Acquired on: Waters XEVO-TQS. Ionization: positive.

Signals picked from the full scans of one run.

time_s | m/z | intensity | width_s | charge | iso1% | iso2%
562 | 265.722 | 4.0e7 | 8 | - | - | -
562 | 138.997 | 4.0e7 | 6 | - | - | -
562 | 138.676 | 4.0e7 | 6 | - | - | -
562 | 265.914 | 3.8e7 | 8 | - | - | -
562 | 265.786 | 3.7e7 | 8 | - | - | -
562 | 265.658 | 3.7e7 | 8 | - | - | -
562 | 265.978 | 3.7e7 | 8 | - | - | -
562 | 266.042 | 3.7e7 | 8 | - | - | -
562 | 265.530 | 3.6e7 | 8 | - | - | -
562 | 138.612 | 3.6e7 | 6 | - | - | -
562 | 265.466 | 3.0e7 | 8 | - | - | -
562 | 265.402 | 2.8e7 | 8 | - | - | -
562 | 144.312 | 2.3e7 | 8 | - | - | -
562 | 138.484 | 2.1e7 | 6 | - | - | -
562 | 105.760 | 1.4e7 | 8 | - | - | -
562 | 106.144 | 1.4e7 | 8 | - | - | -
562 | 105.632 | 1.3e7 | 8 | - | - | -
564 | 113.893 | 1.7e7 | 6 | - | - | -
564 | 114.085 | 1.6e7 | 6 | - | - | -
564 | 114.021 | 1.5e7 | 6 | - | - | -
564 | 113.701 | 1.5e7 | 8 | - | - | -
564 | 114.149 | 1.4e7 | 6 | - | - | -
564 | 113.957 | 1.3e7 | 6 | - | - | -
564 | 114.213 | 1.3e7 | 10 | - | - | -
564 | 99.868 | 1.2e7 | 14 | - | - | -
564 | 113.829 | 1.2e7 | 6 | - | - | -
568 | 280.322 | 5.5e6 | 16 | - | - | -
568 | 177.931 | 4.8e6 | 14 | - | - | -
570 | 233.898 | 3.4e7 | 8 | - | - | -
570 | 235.755 | 2.9e7 | 6 | - | - | -
570 | 233.962 | 2.7e7 | 8 | - | - | -
570 | 233.706 | 2.7e7 | 8 | - | - | -
570 | 234.154 | 2.6e7 | 6 | - | - | -
570 | 233.642 | 2.6e7 | 8 | - | - | -
570 | 235.883 | 2.6e7 | 10 | - | - | -
570 | 235.691 | 2.5e7 | 10 | - | - | -
570 | 235.947 | 2.5e7 | 10 | - | - | -
570 | 235.563 | 2.4e7 | 6 | - | - | -
570 | 235.819 | 2.3e7 | 10 | - | - | -
570 | 235.499 | 2.3e7 | 6 | - | - | -
570 | 236.139 | 2.2e7 | 10 | - | - | -
570 | 233.514 | 2.1e7 | 8 | - | - | -
570 | 235.627 | 2.1e7 | 10 | - | - | -
570 | 234.218 | 2.1e7 | 6 | - | - | -
570 | 236.203 | 2.0e7 | 8 | - | - | -
570 | 235.435 | 1.4e7 | 8 | - | - | -
570 | 233.386 | 1.2e7 | 6 | - | - | -
570 | 235.371 | 1.0e7 | 8 | - | - | -
570 | 237.676 | 7.3e6 | 6 | - | - | -
570 | 234.346 | 7.2e6 | 6 | - | - | -
570 | 238.188 | 5.2e6 | 8 | - | - | -
570 | 235.307 | 4.3e6 | 8 | - | - | -
570 | 224.293 | 4.0e6 | 29 | - | - | -
570 | 220.899 | 3.9e6 | 8 | - | - | -
570 | 194.837 | 3.8e6 | 8 | - | - | -
570 | 234.795 | 3.4e6 | 14 | - | - | -
570 | 220.963 | 3.3e6 | 10 | - | - | -
570 | 235.243 | 2.8e6 | 8 | - | - | -
570 | 194.261 | 2.6e6 | 20 | - | - | -
570 | 134.002 | 2.2e6 | 10 | - | - | -
572 | 55.935 | 4.0e6 | 10 | - | - | -
572 | 224.357 | 3.7e6 | 20 | - | - | -
576 | 134.258 | 2.7e6 | 14 | - | - | -
576 | 134.130 | 2.7e6 | 10 | - | - | -
576 | 181.646 | 2.0e6 | 12 | - | - | -
578 | 113.061 | 3.2e6 | 10 | - | - | -
578 | 194.389 | 2.9e6 | 16 | - | - | -
578 | 150.331 | 2.6e6 | 8 | - | - | -
580 | 121.834 | 3.4e6 | 10 | - | - | -
580 | 112.676 | 2.8e6 | 12 | - | - | -
580 | 113.317 | 2.6e6 | 22 | - | - | -
582 | 148.859 | 2.2e6 | 12 | - | - | -
584 | 130.928 | 2.5e7 | 20 | - | - | -
584 | 130.800 | 2.1e7 | 20 | - | - | -
584 | 131.376 | 1.8e7 | 8 | - | - | -
584 | 130.608 | 1.5e7 | 12 | - | - | -
584 | 111.139 | 1.3e7 | 12 | - | - | -
584 | 110.819 | 1.1e7 | 8 | - | - | -
584 | 110.947 | 1.1e7 | 12 | - | - | -
584 | 111.203 | 1.1e7 | 12 | - | - | -
584 | 110.883 | 1.1e7 | 8 | - | - | -
584 | 131.440 | 1.0e7 | 14 | - | - | -
584 | 111.331 | 9.3e6 | 12 | - | - | -
584 | 110.627 | 8.9e6 | 12 | - | - | -
584 | 128.302 | 6.7e6 | 16 | - | - | -
584 | 128.174 | 5.9e6 | 20 | - | - | -
584 | 127.918 | 5.6e6 | 18 | - | - | -
584 | 127.982 | 5.4e6 | 18 | - | - | -
584 | 124.139 | 2.9e6 | 14 | - | - | -
584 | 127.598 | 2.7e6 | 10 | - | - | -
584 | 96.858 | 2.5e6 | 10 | - | - | -
584 | 150.844 | 2.1e6 | 20 | - | - | -
584 | 69.768 | 2.1e6 | 14 | - | - | -
586 | 110.691 | 1.2e7 | 6 | - | - | -
586 | 110.755 | 1.0e7 | 8 | - | - | -
586 | 140.021 | 2.8e6 | 14 | - | - | -
586 | 70.153 | 2.1e6 | 12 | - | - | -
586 | 158.080 | 1.7e6 | 16 | - | - | -
588 | 85.075 | 6.0e6 | 12 | - | - | -
588 | 84.690 | 5.0e6 | 14 | - | - | -
588 | 70.024 | 2.7e6 | 12 | - | - | -
588 | 70.089 | 2.7e6 | 18 | - | - | -
588 | 139.765 | 2.0e6 | 14 | - | - | -
590 | 128.366 | 5.4e6 | 18 | - | - | -
592 | 142.199 | 2.6e6 | 20 | - | - | -
